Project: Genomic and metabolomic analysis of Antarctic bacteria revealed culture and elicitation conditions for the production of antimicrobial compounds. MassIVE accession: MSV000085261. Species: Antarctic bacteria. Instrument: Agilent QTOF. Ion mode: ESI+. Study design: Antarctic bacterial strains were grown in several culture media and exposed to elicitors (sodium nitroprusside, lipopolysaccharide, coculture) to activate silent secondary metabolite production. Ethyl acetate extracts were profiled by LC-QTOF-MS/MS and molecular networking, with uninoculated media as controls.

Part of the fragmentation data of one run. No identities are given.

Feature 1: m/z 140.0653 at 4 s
BEGIN PEAKS
52.9979 10
54.0061 3
55.9331 2
56.9640 1
80.9949 2
82.9952 1
96.0768 25
96.9199 2
96.9759 1
97.0816 3
114.9847 4
122.9384 3
124.0708 3
140.0663 100
END PEAKS

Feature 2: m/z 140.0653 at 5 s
BEGIN PEAKS
55.0336 23
56.9410 43
56.9668 24
83.0598 11
83.9273 33
90.9847 15
94.0614 23
96.0789 100
96.1213 35
96.9272 36
97.0762 23
100.0356 35
140.0628 52
END PEAKS

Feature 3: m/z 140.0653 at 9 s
BEGIN PEAKS
52.9988 7
56.9456 3
57.9335 11
59.9296 3
70.9569 2
80.9916 4
81.0292 3
82.0577 5
83.9552 3
96.0785 49
96.9367 4
97.9224 3
102.9369 5
140.0674 100
END PEAKS

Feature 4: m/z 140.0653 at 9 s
BEGIN PEAKS
53.0005 45
62.9801 54
70.9606 59
81.0165 28
81.0352 26
82.0596 21
85.0810 22
89.0365 22
96.0764 100
97.0797 18
97.9641 17
98.0483 30
98.0742 30
140.0668 34
END PEAKS

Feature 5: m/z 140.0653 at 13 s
BEGIN PEAKS
52.9992 85
55.9321 16
66.9415 12
72.0692 16
72.9375 17
81.0522 31
96.0789 100
96.9233 22
97.0814 28
98.9182 25
100.0751 11
104.9384 12
121.9532 20
140.0642 59
END PEAKS

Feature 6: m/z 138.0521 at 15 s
BEGIN PEAKS
55.0157 2
67.0518 3
72.9377 5
81.9360 31
83.9382 2
92.0470 3
94.0655 8
96.0785 33
96.9226 2
97.0804 2
110.0581 2
111.0949 2
112.0882 3
138.0547 100
END PEAKS

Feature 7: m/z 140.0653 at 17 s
BEGIN PEAKS
51.9418 8
70.9792 4
82.0640 6
96.0785 53
96.9234 3
97.0881 3
140.0686 100
END PEAKS

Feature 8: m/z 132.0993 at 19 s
BEGIN PEAKS
58.0668 9
59.0737 5
60.0795 1
73.0258 2
79.9405 6
86.0994 1
106.0642 3
107.0484 12
107.0820 3
107.1393 1
132.1018 100
END PEAKS

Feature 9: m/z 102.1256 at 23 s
BEGIN PEAKS
51.0212 9
58.0655 100
61.0032 15
73.9280 11
74.9359 8
END PEAKS

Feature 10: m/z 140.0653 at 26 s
BEGIN PEAKS
52.9999 11
56.9662 4
71.0485 5
72.9386 2
73.0282 4
74.0940 2
80.9981 2
81.0542 5
84.9348 2
85.9281 2
96.0791 30
96.9212 3
98.0006 2
140.0677 100
END PEAKS

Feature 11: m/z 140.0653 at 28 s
BEGIN PEAKS
52.9986 6
56.0470 5
81.0523 6
96.0776 77
97.0800 7
100.0353 5
140.0674 100
END PEAKS

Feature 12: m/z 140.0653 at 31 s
BEGIN PEAKS
52.9981 3
55.9323 3
80.9959 3
81.0585 2
82.0632 5
85.9707 4
96.0784 40
97.0835 4
115.0548 4
140.0678 100
END PEAKS

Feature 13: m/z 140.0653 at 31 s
BEGIN PEAKS
52.9991 100
56.9629 27
59.9301 9
83.9305 8
85.0369 48
92.0470 6
96.0781 95
96.9267 23
97.0832 30
113.0386 23
115.0536 61
122.9364 8
126.0529 25
140.0686 47
END PEAKS

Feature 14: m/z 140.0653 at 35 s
BEGIN PEAKS
55.9333 2
83.0210 2
84.9373 2
84.9822 2
96.0770 38
97.9674 2
98.0981 4
112.0850 3
126.0542 3
140.0669 100
END PEAKS

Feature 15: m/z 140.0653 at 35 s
BEGIN PEAKS
53.0010 17
53.0380 21
55.9330 54
59.0735 8
71.9515 26
81.0570 21
84.0794 7
88.0203 12
96.0792 100
102.9405 7
112.9231 8
122.9516 11
124.9301 16
140.0647 44
END PEAKS

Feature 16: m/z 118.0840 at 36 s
BEGIN PEAKS
52.0164 2
57.9410 4
59.0723 10
60.9920 2
62.9299 1
90.9026 1
92.8984 1
94.0356 2
102.9508 4
118.0863 100
END PEAKS

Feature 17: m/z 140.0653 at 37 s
BEGIN PEAKS
56.9435 4
80.9929 5
81.0563 13
83.9275 5
96.0780 62
97.9645 6
99.0013 3
114.9725 5
140.0684 100
END PEAKS

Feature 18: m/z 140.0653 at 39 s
BEGIN PEAKS
53.0010 15
55.9322 8
74.0968 6
85.9443 4
96.0790 60
97.0730 3
98.0979 3
113.9627 4
113.9747 4
140.0683 100
END PEAKS

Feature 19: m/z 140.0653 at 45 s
BEGIN PEAKS
51.9413 4
52.9982 5
70.9552 5
71.9548 3
80.9960 4
82.0628 3
96.0775 75
97.0838 8
99.0368 3
140.0672 100
END PEAKS

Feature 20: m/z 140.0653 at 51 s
BEGIN PEAKS
52.9982 19
57.9344 10
60.0799 8
67.0519 9
72.9346 8
80.9958 24
81.0541 24
82.0625 12
83.0476 6
83.9315 12
96.0785 100
96.9261 16
98.9732 7
112.9071 9
END PEAKS

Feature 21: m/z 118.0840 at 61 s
BEGIN PEAKS
58.0626 4
59.0726 15
64.0302 3
64.9247 1
72.9346 1
77.0363 2
80.0489 4
90.9029 4
91.0521 3
92.0484 6
93.0425 1
94.0383 4
104.9665 1
118.0864 100
END PEAKS

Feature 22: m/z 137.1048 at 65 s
BEGIN PEAKS
81.9373 11
96.0788 56
135.0921 3
137.1076 100
END PEAKS

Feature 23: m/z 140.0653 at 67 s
BEGIN PEAKS
52.9989 18
74.0970 2
80.9937 2
81.0537 2
85.9436 2
96.0782 36
97.0829 6
113.9626 2
140.0677 100
END PEAKS

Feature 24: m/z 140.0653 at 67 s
BEGIN PEAKS
52.9992 24
57.0290 5
73.0113 11
81.0508 19
84.0444 11
96.0796 100
97.0777 11
115.0504 7
END PEAKS

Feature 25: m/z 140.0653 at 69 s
BEGIN PEAKS
52.9990 2
68.9741 3
72.9373 1
74.0943 5
80.9969 2
82.0592 2
93.0716 1
95.0496 2
96.0787 26
97.0801 4
112.0844 2
113.0656 2
115.0694 3
140.0677 100
END PEAKS

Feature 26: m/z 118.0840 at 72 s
BEGIN PEAKS
58.0648 8
59.0720 15
62.9814 1
64.9786 1
69.0417 3
77.0364 1
79.0535 1
91.0520 1
94.0611 1
100.9335 4
102.0895 1
104.9666 2
106.0630 1
118.0863 100
END PEAKS

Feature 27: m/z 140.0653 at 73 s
BEGIN PEAKS
52.0284 18
53.0012 30
72.9376 14
81.0539 29
84.9350 30
95.0568 19
96.0806 100
96.9436 12
97.0782 32
112.0295 8
112.0858 41
115.0398 21
140.0686 38
END PEAKS

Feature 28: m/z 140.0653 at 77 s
BEGIN PEAKS
52.9986 19
56.9427 15
57.9326 20
74.0952 57
78.0348 10
81.0545 35
96.0800 93
104.9833 16
112.0871 11
122.0562 8
140.0655 100
END PEAKS

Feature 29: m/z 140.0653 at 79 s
BEGIN PEAKS
52.9998 57
81.0536 27
96.0787 100
115.0517 20
140.0659 19
END PEAKS

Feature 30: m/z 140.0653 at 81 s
BEGIN PEAKS
52.9997 6
80.9937 3
81.0567 3
96.0780 54
97.0801 15
140.0675 100
END PEAKS

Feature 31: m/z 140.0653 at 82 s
BEGIN PEAKS
52.9997 40
58.0651 37
80.9943 5
81.0547 17
96.0771 100
97.0795 20
99.0007 13
140.0665 18
END PEAKS

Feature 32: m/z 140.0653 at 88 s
BEGIN PEAKS
52.9987 12
55.9352 3
58.0653 3
82.0644 8
96.0781 49
97.0815 3
99.9531 4
140.0683 100
END PEAKS

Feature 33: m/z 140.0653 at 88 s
BEGIN PEAKS
56.9407 48
56.9624 10
58.0653 19
59.0097 17
60.0420 8
79.0527 31
81.0538 36
82.0529 5
96.0787 100
97.0149 10
117.0619 9
128.0611 21
140.0669 71
END PEAKS

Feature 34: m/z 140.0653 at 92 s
BEGIN PEAKS
53.0010 7
55.9354 5
57.9339 5
70.0639 27
80.9919 5
81.0602 10
82.0603 11
96.0771 100
96.9410 6
97.0736 13
102.0357 22
140.0666 27
END PEAKS

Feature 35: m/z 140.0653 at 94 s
BEGIN PEAKS
52.9962 4
55.9354 5
59.0773 14
71.0574 15
72.9347 12
81.0557 37
82.0101 37
82.0678 7
83.0546 17
96.0774 100
97.0803 26
114.0960 14
126.0564 5
END PEAKS

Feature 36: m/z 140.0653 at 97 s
BEGIN PEAKS
52.9986 19
74.0996 2
81.0544 7
82.0630 9
85.0650 6
96.0795 48
96.9241 8
99.0420 3
140.0685 100
END PEAKS

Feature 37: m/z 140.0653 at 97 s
BEGIN PEAKS
52.9996 38
68.9339 16
72.9352 10
85.0852 9
96.0774 100
96.9203 32
112.0893 24
115.0584 17
140.0670 14
END PEAKS

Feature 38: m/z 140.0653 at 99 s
BEGIN PEAKS
52.9983 48
57.0713 18
57.9336 26
95.0465 12
96.0772 100
97.0322 13
98.0980 32
100.0325 21
140.0683 35
END PEAKS

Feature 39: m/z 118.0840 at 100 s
BEGIN PEAKS
58.0662 6
59.0728 15
60.0747 5
62.9272 3
64.9264 4
90.9037 1
92.9015 3
102.0901 3
104.9693 3
118.0857 100
END PEAKS

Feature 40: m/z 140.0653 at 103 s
BEGIN PEAKS
53.0009 9
81.0550 8
83.0838 3
86.9924 3
96.0781 63
97.0831 11
140.0674 100
END PEAKS

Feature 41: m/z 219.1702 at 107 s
BEGIN PEAKS
67.0550 5
90.9769 5
161.1328 4
163.0415 6
200.9153 5
203.1422 10
215.1354 2
219.1729 100
END PEAKS

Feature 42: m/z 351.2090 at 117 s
BEGIN PEAKS
217.0929 1
225.1112 6
226.1100 8
336.2490 1
351.2140 100
END PEAKS

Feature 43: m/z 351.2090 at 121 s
BEGIN PEAKS
225.1084 3
331.8348 1
333.1909 2
351.2139 100
END PEAKS

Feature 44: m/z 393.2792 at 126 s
BEGIN PEAKS
246.2092 6
376.2581 100
377.2611 42
378.2635 11
393.2802 7
END PEAKS

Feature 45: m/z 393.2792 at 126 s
BEGIN PEAKS
57.0701 100
58.0711 13
107.0571 14
209.1501 12
218.1238 30
220.1064 9
222.1483 10
275.1776 29
292.2020 14
293.1977 13
294.1792 9
302.1909 19
376.2668 23
377.1440 15
END PEAKS

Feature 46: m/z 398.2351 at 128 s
BEGIN PEAKS
195.1369 42
211.1068 100
226.0445 70
231.1020 32
265.9570 48
284.2677 64
298.1669 36
303.7597 20
325.1110 31
327.2000 90
356.2126 42
END PEAKS

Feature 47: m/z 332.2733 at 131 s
BEGIN PEAKS
83.0493 11
87.0462 100
91.0539 19
105.0741 14
175.0455 12
195.0862 15
205.1021 32
213.1067 23
END PEAKS

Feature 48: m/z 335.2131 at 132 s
BEGIN PEAKS
105.0680 59
123.0431 96
163.1263 35
195.1144 14
268.2687 100
320.1740 15
333.1473 22
END PEAKS

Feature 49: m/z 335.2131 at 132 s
BEGIN PEAKS
114.0926 14
219.1112 2
227.1562 2
270.0858 5
279.0568 7
335.2177 100
END PEAKS

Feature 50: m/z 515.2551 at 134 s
BEGIN PEAKS
85.1017 16
89.0600 11
499.2525 5
515.2627 100
END PEAKS

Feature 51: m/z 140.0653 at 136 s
BEGIN PEAKS
59.0729 4
80.9958 12
81.0556 11
82.0592 2
96.0776 52
97.0856 5
140.0670 100
END PEAKS

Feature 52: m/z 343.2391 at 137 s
BEGIN PEAKS
105.0320 100
133.0854 84
219.1446 54
259.1921 94
284.2583 78
297.0984 67
END PEAKS

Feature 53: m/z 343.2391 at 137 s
BEGIN PEAKS
85.0276 65
86.0598 38
126.9676 100
223.1350 27
226.1914 7
231.9378 28
240.2346 44
254.2411 37
257.0994 31
257.1893 71
284.2900 37
298.1136 46
308.2101 37
341.2415 15
END PEAKS

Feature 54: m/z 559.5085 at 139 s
BEGIN PEAKS
138.0538 2
203.0963 2
343.2702 2
456.1544 1
515.3151 1
557.7479 1
559.5158 100
END PEAKS

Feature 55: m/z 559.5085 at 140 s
BEGIN PEAKS
86.8765 1
129.9896 1
140.0660 2
252.1781 1
335.2267 1
422.1605 1
515.1738 1
517.2729 2
543.1297 1
543.3872 1
557.1853 1
559.5141 100
END PEAKS

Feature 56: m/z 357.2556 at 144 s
BEGIN PEAKS
87.0438 21
357.2586 100
END PEAKS

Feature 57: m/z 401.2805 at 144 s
BEGIN PEAKS
51.9065 5
133.0907 2
232.1238 4
265.0083 4
290.2682 6
401.2844 100
END PEAKS

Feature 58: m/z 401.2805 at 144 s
BEGIN PEAKS
89.0556 7
93.0676 19
237.7315 2
240.2364 5
274.2694 14
290.2607 15
291.2637 9
292.1316 2
292.2625 1
401.2813 100
END PEAKS

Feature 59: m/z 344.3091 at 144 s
BEGIN PEAKS
87.0258 1
87.0394 8
95.0830 6
160.0757 5
259.9370 2
284.2943 18
344.3128 100
END PEAKS

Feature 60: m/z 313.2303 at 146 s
BEGIN PEAKS
196.1296 7
313.2326 100
END PEAKS

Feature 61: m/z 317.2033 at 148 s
BEGIN PEAKS
58.0616 83
74.0618 100
130.0590 21
182.0909 19
270.2771 97
END PEAKS

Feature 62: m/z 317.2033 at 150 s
BEGIN PEAKS
109.0671 12
317.2076 100
END PEAKS

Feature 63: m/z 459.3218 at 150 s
BEGIN PEAKS
389.7095 100
415.0497 31
455.1698 12
END PEAKS

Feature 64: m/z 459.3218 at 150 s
BEGIN PEAKS
86.0984 87
133.0830 100
352.3300 15
END PEAKS

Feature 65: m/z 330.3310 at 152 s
BEGIN PEAKS
57.0685 8
89.0792 10
106.0835 20
179.1029 6
216.0797 5
228.2257 3
275.1248 2
330.3332 100
END PEAKS

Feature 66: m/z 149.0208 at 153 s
BEGIN PEAKS
65.0487 29
69.0822 65
93.0451 100
121.0396 27
END PEAKS

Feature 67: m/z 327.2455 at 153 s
BEGIN PEAKS
325.5809 100
END PEAKS

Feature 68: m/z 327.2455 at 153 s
BEGIN PEAKS
89.0490 25
140.0870 61
195.1384 54
267.2930 100
END PEAKS

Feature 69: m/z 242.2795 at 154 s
BEGIN PEAKS
55.0675 6
57.0815 100
58.0822 5
71.0991 84
85.1134 39
86.1174 7
99.1285 11
187.1134 5
190.1002 8
214.1459 5
END PEAKS

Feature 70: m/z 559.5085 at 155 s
BEGIN PEAKS
111.0407 1
140.0686 1
242.2853 9
369.3339 1
441.1541 2
519.1000 1
547.4817 1
559.5161 100
END PEAKS

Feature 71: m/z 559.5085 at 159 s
BEGIN PEAKS
76.0772 7
83.0887 11
202.9945 4
242.2834 4
275.1934 3
457.2752 2
469.3031 4
473.2816 7
516.3425 2
541.2458 2
546.4792 3
557.1525 3
557.8466 2
559.5128 100
END PEAKS

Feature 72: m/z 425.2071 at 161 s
BEGIN PEAKS
199.1729 6
244.1716 16
281.1335 7
300.2329 23
316.2132 3
318.0181 7
324.3251 12
356.1382 5
425.2114 100
END PEAKS

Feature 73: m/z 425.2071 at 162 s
BEGIN PEAKS
73.0475 34
85.1026 11
194.1161 15
199.1828 11
201.1842 35
230.2517 14
309.1822 10
354.3386 11
365.2048 28
365.6685 7
380.0987 24
380.2182 5
382.2908 21
425.2120 100
END PEAKS

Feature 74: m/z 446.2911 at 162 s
BEGIN PEAKS
72.0818 42
94.0592 12
99.0410 7
138.0552 5
140.0685 100
141.0686 9
159.1158 4
166.0800 14
213.1780 7
221.1617 60
222.1661 21
223.1687 9
229.1622 14
264.1726 4
END PEAKS

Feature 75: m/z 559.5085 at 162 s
BEGIN PEAKS
59.0499 1
67.0127 2
111.0801 1
113.0567 2
147.0755 2
205.1165 4
424.1235 1
492.1820 1
517.9317 2
556.1650 1
557.7899 1
559.5156 100
END PEAKS

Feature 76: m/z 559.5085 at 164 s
BEGIN PEAKS
73.0286 5
121.0609 4
135.1161 3
136.0928 3
185.0875 8
295.1860 5
515.3303 3
516.1551 3
516.3290 7
543.4788 5
556.3763 1
556.7026 1
557.1188 2
559.5150 100
END PEAKS

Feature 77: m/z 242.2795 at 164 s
BEGIN PEAKS
57.0690 23
71.0855 23
85.0980 6
199.1771 2
242.2816 100
END PEAKS

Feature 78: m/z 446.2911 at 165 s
BEGIN PEAKS
57.0680 18
59.0492 15
73.0455 100
74.0462 24
132.0773 19
147.0660 65
148.0622 24
149.0567 15
341.0136 19
342.0164 69
343.0121 57
345.0089 19
346.2427 36
410.3527 15
END PEAKS

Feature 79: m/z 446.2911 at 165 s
BEGIN PEAKS
73.0462 100
74.0478 29
95.0853 9
147.0645 23
164.1220 9
207.0294 18
208.0398 14
223.0677 8
251.9516 8
268.0073 12
282.0443 7
283.0434 9
325.9764 18
326.9819 7
END PEAKS

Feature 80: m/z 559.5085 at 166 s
BEGIN PEAKS
86.0976 1
142.1075 1
237.0807 1
254.1439 2
278.0462 1
307.2037 1
424.1270 1
431.8026 1
442.5418 1
556.4421 1
559.5162 100
END PEAKS

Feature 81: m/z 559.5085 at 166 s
BEGIN PEAKS
55.0162 4
73.0452 5
95.0882 5
128.0692 4
156.0428 3
169.0240 13
247.0724 3
249.1729 3
289.0461 6
307.2762 4
316.2888 4
424.1214 6
515.3098 9
559.5143 100
END PEAKS

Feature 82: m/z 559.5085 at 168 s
BEGIN PEAKS
71.0831 2
186.0850 1
344.0857 1
502.4136 1
503.1812 1
556.7598 1
559.5156 100
END PEAKS

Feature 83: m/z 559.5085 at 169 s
BEGIN PEAKS
73.0254 1
113.0938 2
149.1324 2
199.0866 1
312.9210 2
323.3125 1
325.3298 1
337.2628 2
424.1232 2
430.3615 1
506.0153 1
515.1505 1
527.3389 1
559.5165 100
END PEAKS

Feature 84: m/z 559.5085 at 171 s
BEGIN PEAKS
133.0950 2
133.1105 1
215.1412 2
255.1693 1
280.2627 1
312.2969 1
542.3368 1
559.5152 100
END PEAKS

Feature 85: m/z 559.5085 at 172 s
BEGIN PEAKS
73.0517 65
81.0695 100
109.1029 39
133.0866 55
223.0618 62
278.2309 40
355.0807 24
424.1169 27
543.3311 48
END PEAKS

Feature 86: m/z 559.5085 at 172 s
BEGIN PEAKS
71.0870 6
73.0266 5
84.0891 9
97.0628 3
109.0990 5
195.0175 8
211.1498 6
226.1099 5
244.1713 7
281.2999 7
481.3039 6
515.3299 8
543.2986 3
559.5166 100
END PEAKS

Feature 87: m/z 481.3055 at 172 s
BEGIN PEAKS
198.2174 8
301.1607 2
358.2999 17
417.2580 11
420.2369 6
466.3857 4
467.3494 5
481.3124 100
END PEAKS

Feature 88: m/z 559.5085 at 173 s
BEGIN PEAKS
215.1360 2
227.1397 1
273.2575 1
300.7784 1
331.1812 1
427.1628 1
491.1306 1
493.2038 2
524.3168 1
559.5154 100
END PEAKS

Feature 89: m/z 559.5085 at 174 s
BEGIN PEAKS
97.0976 2
106.0855 2
123.1135 1
209.1070 2
255.1678 1
261.1304 2
263.2471 1
341.0181 1
341.2610 1
364.7844 1
405.3782 1
472.3630 1
493.2487 1
559.5140 100
END PEAKS

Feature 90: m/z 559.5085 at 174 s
BEGIN PEAKS
85.0974 3
95.0842 4
109.0949 4
111.0796 7
147.1177 9
200.0670 4
224.2312 9
364.0436 3
400.9864 5
513.3815 4
514.3734 3
527.7708 3
543.4269 6
559.5139 100
END PEAKS

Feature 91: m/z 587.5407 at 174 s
BEGIN PEAKS
89.1052 55
91.0502 37
95.0866 33
121.0652 56
121.0979 26
154.1214 23
185.0983 48
196.1177 27
250.1791 52
284.2949 32
311.2960 100
318.1658 25
333.1789 54
412.0571 49
END PEAKS
